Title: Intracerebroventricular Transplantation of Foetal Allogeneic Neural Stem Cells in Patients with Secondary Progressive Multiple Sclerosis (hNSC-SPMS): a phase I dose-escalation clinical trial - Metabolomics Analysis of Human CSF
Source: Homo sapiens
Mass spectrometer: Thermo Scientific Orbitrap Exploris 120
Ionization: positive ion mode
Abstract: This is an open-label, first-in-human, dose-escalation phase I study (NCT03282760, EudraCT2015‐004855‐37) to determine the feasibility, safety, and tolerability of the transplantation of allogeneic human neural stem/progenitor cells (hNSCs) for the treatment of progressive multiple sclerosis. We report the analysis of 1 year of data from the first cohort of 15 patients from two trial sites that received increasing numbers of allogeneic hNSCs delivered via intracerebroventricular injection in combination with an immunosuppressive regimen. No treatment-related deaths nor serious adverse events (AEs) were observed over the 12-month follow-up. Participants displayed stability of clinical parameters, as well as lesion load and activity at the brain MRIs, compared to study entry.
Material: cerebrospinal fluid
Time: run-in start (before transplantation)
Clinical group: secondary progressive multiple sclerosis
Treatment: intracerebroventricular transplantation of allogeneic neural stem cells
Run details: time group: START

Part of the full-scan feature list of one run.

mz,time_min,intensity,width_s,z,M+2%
485.1127,0.64,1.4e6,4,1,21
703.3654,0.64,1.4e6,1,-,-
861.8351,0.64,1.4e6,2,1,-
827.8415,0.64,1.3e6,2,2,-
771.3529,0.64,1.2e6,1,2,-
669.3719,0.64,1.2e6,1,2,-
895.8288,0.64,1.2e6,1,1,-
805.3467,0.64,1.0e6,1,2,-
812.8317,0.64,9.0e5,1,1,-
929.8226,0.64,8.9e5,1,1,-
623.8791,0.64,8.2e5,2,-,-
633.1505,0.64,8.1e5,4,1,37
733.8483,0.64,8.1e5,1,1,-
699.8547,0.64,7.4e5,1,-,-
760.3550,0.64,7.3e5,2,2,-
226.9514,0.65,1.1e8,2,1,1
90.9768,0.65,3.4e7,2,1,-
430.9138,0.65,3.2e7,1,1,2
362.9264,0.65,2.8e7,2,1,2
158.9641,0.65,2.6e7,2,1,-
498.9014,0.65,2.1e7,1,1,3
634.8764,0.65,1.9e7,1,1,3
566.8889,0.65,1.8e7,1,1,3
702.8639,0.65,1.8e7,2,1,4
770.8512,0.65,1.4e7,1,1,3
294.9389,0.65,1.0e7,2,1,2
838.8385,0.65,9.9e6,1,1,5
736.8577,0.65,6.3e6,1,1,-
804.8450,0.65,4.7e6,1,1,-
242.9254,0.65,4.3e6,2,-,-
288.9221,0.65,1.7e6,2,-,-
353.2663,0.65,1.7e6,4,1,-
446.8879,0.65,1.6e6,1,-,-
378.9003,0.65,1.6e6,1,-,-
974.8137,0.65,1.4e6,1,-,-
737.3593,0.65,1.4e6,1,2,-
676.8568,0.65,1.3e6,1,-,-
744.8445,0.65,1.3e6,1,1,-
220.9345,0.65,1.2e6,2,-,-
635.3779,0.65,1.2e6,1,-,-
356.9097,0.65,1.1e6,2,-,-
514.8753,0.65,1.1e6,1,-,-
778.8381,0.65,1.1e6,1,-,-
839.3402,0.65,1.1e6,1,2,-
710.8507,0.65,1.0e6,1,-,-
424.8971,0.65,9.7e5,2,-,-
492.8843,0.65,9.3e5,2,-,-
873.3341,0.65,8.8e5,1,1,-
582.8629,0.65,8.6e5,1,-,-
642.8631,0.65,7.7e5,1,-,-
310.9129,0.65,7.6e5,2,-,-
135.0029,0.65,7.5e5,3,-,-
352.8976,0.66,1.0e7,1,-,-
420.8851,0.66,9.1e6,1,-,-
410.8562,0.66,6.9e6,1,-,-
488.8726,0.66,6.0e6,1,-,-
412.8533,0.66,4.4e6,1,-,-
219.0828,0.66,3.6e6,1,-,-
354.8946,0.66,3.1e6,1,-,-
284.9101,0.66,3.0e6,1,-,-
422.8821,0.66,2.9e6,1,-,-
197.1009,0.66,2.0e6,1,-,-
286.9071,0.66,1.0e6,1,-,-
216.9227,0.66,4.1e7,1,1,33
400.8274,0.66,5.5e6,1,-,-
342.8687,0.66,5.3e6,1,-,-
274.8813,0.66,4.1e6,1,-,-
344.8658,0.66,3.2e6,1,-,-
276.8783,0.66,2.7e6,1,-,-
232.8966,0.66,2.2e6,1,-,-
148.9353,0.66,1.9e6,1,-,-
189.1597,0.66,1.4e6,2,-,-
714.6721,0.66,9.2e5,1,-,-
234.8938,0.66,8.3e5,1,-,-
206.8939,0.66,1.3e7,1,-,-
208.8909,0.66,8.3e6,1,-,-
266.8495,0.66,6.0e6,1,-,-
264.8525,0.66,5.9e6,1,-,-
392.7956,0.66,5.2e6,1,-,-
324.8082,0.66,5.1e6,1,-,-
390.7986,0.66,4.1e6,1,-,-
322.8111,0.66,4.1e6,1,-,-
332.8399,0.66,3.7e6,1,-,-
334.8370,0.66,3.6e6,1,-,-
394.7926,0.66,2.7e6,1,-,-
326.8052,0.66,2.4e6,1,-,-
448.7573,0.66,2.1e6,1,-,-
268.8466,0.66,1.8e6,1,-,-
210.8880,0.66,1.2e6,1,-,-
336.8341,0.66,1.2e6,1,-,-
222.8678,0.66,1.1e6,1,-,-
224.8648,0.66,7.4e5,1,-,-
80.9479,0.67,2.9e7,2,-,-
82.9450,0.67,1.1e7,2,-,-
382.7668,0.67,6.1e6,1,-,-
440.7255,0.67,4.4e6,1,-,-
138.9065,0.67,4.2e6,1,-,-
384.7639,0.67,3.8e6,1,-,-
380.7698,0.67,3.8e6,1,-,-
442.7225,0.67,3.4e6,1,-,-
96.9219,0.67,2.9e6,1,-,-
140.9035,0.67,2.7e6,1,-,-
500.6812,0.67,2.7e6,1,-,-
498.6842,0.67,2.6e6,1,-,-
438.7285,0.67,2.2e6,1,-,-
558.6398,0.67,2.1e6,1,-,-
556.6428,0.67,1.8e6,1,-,-
444.7196,0.67,1.5e6,1,-,-
502.6783,0.67,1.5e6,1,-,-
616.5985,0.67,1.4e6,1,-,-
496.6871,0.67,1.4e6,1,-,-
386.7609,0.67,1.2e6,1,-,-
560.6368,0.67,1.1e6,1,-,-
398.7408,0.67,8.6e5,1,-,-
256.8207,0.67,1.4e7,2,-,-
254.8237,0.67,1.2e7,1,-,-
372.7380,0.67,8.1e6,1,-,-
314.7793,0.67,7.9e6,1,-,-
374.7350,0.67,7.1e6,1,-,-
258.8177,0.67,7.1e6,1,-,-
430.6966,0.67,6.9e6,1,-,-
432.6937,0.67,6.5e6,1,-,-
196.8650,0.67,5.8e6,2,-,-
198.8621,0.67,5.7e6,2,-,-
191.0402,0.67,5.2e6,2,1,-
316.7764,0.67,5.1e6,1,-,-
312.7823,0.67,4.9e6,1,-,-
370.7409,0.67,4.4e6,1,-,-
490.6524,0.67,4.4e6,1,-,-
488.6553,0.67,4.2e6,1,-,-
434.6907,0.67,3.7e6,1,-,-
428.6996,0.67,3.3e6,1,-,-
548.6111,0.67,3.1e6,1,-,-
175.1189,0.67,3.0e6,1,-,-
492.6494,0.67,2.8e6,1,-,-
376.7321,0.67,2.6e6,1,-,-
546.6141,0.67,2.5e6,1,-,-
606.5699,0.67,2.5e6,1,-,-
550.6082,0.67,2.4e6,1,-,-
782.4426,0.67,2.3e6,1,-,-
608.5669,0.67,2.1e6,1,-,-
604.5728,0.67,1.9e6,1,-,-
200.8592,0.67,1.7e6,2,-,-
260.8148,0.67,1.6e6,1,-,-
780.4458,0.67,1.6e6,1,-,-
318.7734,0.67,1.4e6,1,-,-
486.6583,0.67,1.4e6,1,-,-
784.4398,0.67,1.4e6,1,-,-
388.7119,0.67,1.3e6,1,-,-
664.5285,0.67,1.2e6,1,-,-
610.5639,0.67,1.1e6,1,-,-
272.7947,0.67,1.1e6,1,-,-
390.7091,0.67,1.1e6,1,-,-
436.6877,0.67,1.1e6,1,-,-
666.5257,0.67,1.1e6,1,-,-
494.6465,0.67,1.1e6,1,-,-
248.9989,0.67,1.1e6,2,-,-
552.6053,0.67,9.8e5,1,-,-
446.6706,0.67,9.7e5,1,-,-
506.6264,0.67,9.4e5,1,-,-
448.6677,0.67,9.1e5,1,-,-
786.4367,0.67,9.1e5,1,-,-
722.4872,0.67,8.5e5,1,-,-
724.4843,0.67,8.5e5,1,-,-
270.7976,0.67,8.5e5,1,-,-
544.6171,0.67,8.4e5,1,-,-
306.9576,0.67,8.1e5,2,-,-
778.4485,0.67,7.9e5,1,-,-
330.7533,0.67,7.6e5,1,-,-
378.7291,0.67,7.3e5,1,-,-
203.0525,0.68,6.7e7,1,1,1
147.0764,0.68,1.6e7,1,1,-
205.0681,0.68,7.1e6,1,1,-
169.0583,0.68,6.0e6,1,1,-
130.0499,0.68,3.8e6,1,-,-
219.0265,0.68,3.5e6,1,-,-
494.8429,0.68,3.4e6,1,1,60
492.8459,0.68,2.1e6,1,1,-
670.7161,0.68,1.0e6,1,-,-
668.7189,0.68,9.6e5,1,-,-
610.7601,0.68,9.2e5,1,-,-
120.0656,0.68,8.8e5,1,-,-
498.8368,0.68,7.9e5,1,-,-
114.0663,0.68,5.0e7,1,1,-
162.1124,0.68,2.6e7,1,1,-
104.1072,0.68,1.0e7,1,1,-
118.0864,0.68,6.8e6,2,1,-
318.9698,0.68,4.3e6,2,1,60
383.1160,0.68,4.0e6,1,-,-
376.9284,0.68,3.2e6,2,1,98
188.1029,0.68,2.8e6,1,-,-
175.0576,0.68,2.5e6,1,-,-
612.7572,0.68,1.0e6,1,-,-
552.8016,0.68,8.8e5,1,-,-
380.9226,0.68,8.4e5,2,-,-
261.0112,0.68,8.4e5,1,-,-
160.0968,0.68,7.9e5,1,-,-
554.7984,0.68,7.3e5,1,-,-
227.1250,0.69,2.4e7,1,-,-
136.0482,0.69,4.7e6,1,1,2
76.0757,0.69,3.0e6,1,-,-
83.0605,0.69,1.7e6,1,-,-
132.0768,0.69,1.9e7,1,1,-
74.0601,0.69,1.7e7,1,-,-
181.0083,0.69,1.8e6,1,-,-
154.0587,0.69,1.5e6,1,-,-
249.1070,0.69,1.3e6,1,-,-
121.0721,0.70,4.1e6,1,-,-
187.0577,0.70,7.9e5,1,-,-
144.1019,0.70,5.1e6,1,1,-
177.0393,0.70,2.3e6,1,-,-
160.1332,0.70,7.8e5,1,-,-
198.0873,0.70,7.2e5,2,-,-
215.0162,0.71,1.9e7,1,1,-
204.1230,0.71,1.5e7,1,1,-
236.9981,0.71,9.9e6,1,-,-
132.1019,0.71,6.6e6,1,1,-
229.1546,0.71,5.1e6,1,-,-
169.0356,0.71,4.6e6,1,-,-
241.1546,0.71,3.9e6,1,-,-
221.0032,0.71,2.9e6,1,-,-
130.0500,0.71,2.9e6,1,-,-
262.1285,0.71,2.6e6,1,-,-
203.1390,0.71,2.5e6,1,1,-
247.0424,0.71,2.3e6,2,1,-
261.0580,0.71,1.8e6,1,1,-
258.9801,0.71,1.5e6,1,-,-
182.0811,0.71,1.3e6,1,1,-
159.0277,0.71,1.3e6,1,-,-
439.0435,0.71,9.5e5,1,-,-
282.1196,0.71,7.9e5,1,-,-
230.1863,0.71,7.5e5,1,-,-
166.0862,0.71,1.4e6,2,1,-
177.1022,0.79,1.7e6,4,1,-
172.9770,0.88,1.9e6,5,-,-
169.0356,0.89,1.9e6,1,1,-
150.0583,0.90,7.3e5,1,-,-
215.0162,0.90,2.1e7,1,1,1
210.0609,0.90,1.6e6,1,-,-
137.0459,0.90,1.1e6,1,-,-
129.0184,0.90,8.3e5,1,-,-
233.9821,0.90,7.5e5,2,1,-
331.2844,0.91,1.6e6,68,1,-
437.9729,0.91,1.3e6,1,1,-
242.9825,0.91,1.2e6,2,1,-
153.0407,0.91,1.2e6,1,1,-
335.9775,0.91,1.0e6,1,1,-
287.9801,0.91,9.5e5,1,-,-
313.2738,0.91,7.7e5,66,1,-
177.1022,0.91,2.8e7,1,1,-
403.2327,0.91,3.7e6,68,1,-
371.1013,0.91,2.0e6,68,-,-
130.0500,0.91,1.9e6,1,1,-
145.0496,0.91,8.5e5,61,-,-
182.0811,0.92,1.6e6,2,1,-
172.9770,0.94,1.9e6,9,1,-
132.1020,1.00,4.3e6,8,1,1
99.5124,1.07,2.0e6,61,-,-
100.5101,1.07,8.2e5,59,-,-
232.9801,1.12,1.2e6,7,1,-
463.1308,1.14,8.7e5,62,-,-
90.5260,1.17,9.4e5,59,-,-
158.9613,1.42,3.0e6,48,-,-
166.0863,1.47,2.0e6,14,-,-
186.9562,1.71,1.1e6,42,1,-
384.1151,1.74,2.2e6,1,1,-
185.1284,1.77,2.3e6,1,1,-
207.1104,1.77,2.2e6,1,1,-
172.1330,1.78,9.2e7,1,1,-
154.1227,1.78,5.5e6,1,1,-
170.1177,1.78,3.9e6,1,1,-
205.0972,1.78,3.8e6,1,1,-
188.0706,1.78,3.0e6,1,1,-
192.0995,1.78,8.6e5,1,1,-
194.1151,1.78,8.3e5,1,-,-
181.0719,1.78,2.3e7,1,1,-
74.0964,1.79,9.7e5,2,-,-
195.1128,1.79,9.6e5,1,1,-
95.0606,1.79,3.5e6,2,1,-
425.2148,1.79,1.2e6,6,1,5
152.0706,1.79,5.5e7,1,1,-
214.0629,1.79,2.0e6,1,-,-
110.0602,1.79,1.1e6,1,-,-
144.9822,1.80,2.3e6,4,1,51
158.1176,1.80,1.7e6,1,-,-
130.1592,1.80,1.6e6,1,1,-
180.0995,1.80,1.4e6,1,-,-
835.9199,1.81,9.6e5,1,1,-
891.6468,1.81,8.9e5,1,1,12
955.0498,1.81,8.8e5,1,-,-
835.8569,1.81,8.6e5,1,-,-
955.1208,1.81,8.0e5,1,-,-
955.1931,1.81,7.4e5,1,1,-
955.2640,1.81,7.4e5,1,-,-
891.5804,1.81,7.8e5,1,-,-
241.2036,1.82,1.1e6,1,2,-
195.0877,1.83,2.5e6,1,1,-
180.1019,1.84,9.2e5,1,-,-
504.3382,1.84,8.2e5,1,-,-
111.0204,1.85,2.1e6,20,-,-
146.0601,1.85,8.6e5,1,-,-
211.1441,1.86,4.0e6,1,1,-
474.3274,1.86,7.3e5,1,-,-
371.1013,1.87,9.9e5,21,-,-
523.3092,1.87,8.4e5,1,-,-
567.3355,1.87,8.2e5,1,-,-
112.0181,1.87,8.9e5,19,-,-
171.0992,1.88,3.6e6,1,1,-
403.2327,1.89,3.7e6,17,-,-
98.5122,1.90,4.6e6,23,-,-
113.9639,1.90,9.7e5,14,-,-
246.2428,1.91,7.2e5,1,-,-
425.2148,1.92,1.4e6,21,-,-
89.5069,1.92,3.1e6,21,-,-
284.0563,1.93,5.9e6,1,1,-
167.0554,1.93,6.4e6,1,1,7
182.9851,1.93,2.3e6,1,1,13
141.9587,1.93,1.0e6,1,-,-
90.9768,1.93,9.4e5,1,-,-
149.0449,1.94,5.2e6,1,1,6
190.0714,1.94,3.6e6,1,1,6
154.9902,1.94,1.2e6,16,1,-
163.1329,1.95,1.1e6,2,1,-
185.1148,1.95,5.8e6,2,1,-
404.2361,1.96,8.6e5,17,-,-
229.1410,1.96,8.2e5,1,-,-
114.0735,1.97,1.2e7,1,1,4
110.0202,1.97,6.8e6,16,-,-
144.9822,1.98,6.3e6,16,-,-
274.2741,1.98,3.4e6,1,1,-
146.9804,1.98,3.1e6,16,-,-
405.2848,2.00,7.9e5,2,1,-
387.2742,2.00,9.6e5,2,1,-
226.1802,2.00,8.6e5,1,-,-
244.1908,2.00,7.3e5,1,-,-
427.2667,2.01,4.4e6,2,1,3
213.1097,2.04,8.2e5,2,1,-
776.2328,2.05,5.0e6,7,1,55
227.1642,2.05,1.2e6,1,-,-
295.2268,2.06,1.8e6,2,1,-
353.2299,2.07,4.4e6,1,1,-
331.2480,2.07,3.8e6,2,1,1
299.1102,2.07,2.0e6,1,1,-
313.2374,2.07,8.6e5,2,1,-
427.2667,2.07,4.2e6,1,1,2
339.0543,2.07,1.1e6,1,-,-
405.2847,2.07,1.0e6,1,1,-
538.1450,2.07,7.4e5,6,1,25
781.1882,2.08,5.3e6,9,1,54
924.2706,2.10,9.2e5,5,1,67
213.1461,2.11,1.3e6,1,1,-
223.0636,2.12,6.9e7,1,-,-
224.0637,2.12,1.4e7,1,1,5
226.9514,2.12,1.2e7,1,1,1
90.9768,2.12,8.0e6,1,-,-
225.0605,2.12,7.3e6,1,1,3
182.9851,2.12,4.1e6,2,1,9
158.9641,2.12,4.0e6,1,1,-
362.9265,2.12,2.0e6,1,1,-
141.9586,2.12,1.6e6,2,-,-
430.9139,2.12,1.6e6,1,1,-
216.9228,2.12,1.5e6,1,-,-
248.0589,2.12,1.4e6,1,1,7
294.9389,2.12,1.3e6,1,-,-
445.1202,2.12,1.3e6,2,1,21
264.0902,2.12,1.1e6,1,1,10
135.0030,2.12,1.1e6,1,-,-
207.0320,2.12,7.7e5,1,-,-
304.8943,2.12,7.2e5,1,-,-
263.0562,2.12,7.5e5,1,-,-
353.2299,2.13,6.2e6,1,1,-
331.2480,2.13,3.1e6,1,1,-
279.0933,2.13,1.3e6,1,-,-
295.2268,2.13,1.2e6,1,1,-
776.2328,2.14,2.3e6,3,1,49
437.1936,2.14,2.2e6,1,1,-
929.2259,2.15,1.7e6,6,1,-
110.0202,2.16,4.9e6,8,-,-
111.1170,2.16,8.9e5,1,-,-
154.9902,2.16,7.4e5,3,-,-
98.5122,2.17,2.3e6,8,-,-
89.5068,2.17,1.6e6,4,-,-
931.2248,2.17,1.2e6,4,1,-
158.1539,2.18,3.1e6,1,1,-
458.2539,2.18,2.1e6,1,1,-
119.0851,2.18,1.0e6,1,-,-
453.1676,2.18,9.7e5,2,1,8
295.1176,2.18,8.8e5,1,1,-
299.1490,2.18,8.3e5,1,-,-
235.0690,2.18,7.7e5,1,2,-
415.2115,2.19,8.1e7,1,1,4
437.1934,2.19,7.3e7,2,1,4
432.2382,2.19,3.7e7,1,1,4
851.3980,2.19,2.0e7,1,1,16
846.4427,2.19,7.7e6,1,1,16
531.2744,2.19,5.6e6,1,1,-
460.2696,2.19,4.0e6,2,1,5
355.0700,2.19,2.7e6,1,-,-
413.0732,2.19,2.1e6,1,1,17
281.1384,2.19,2.0e6,1,1,-
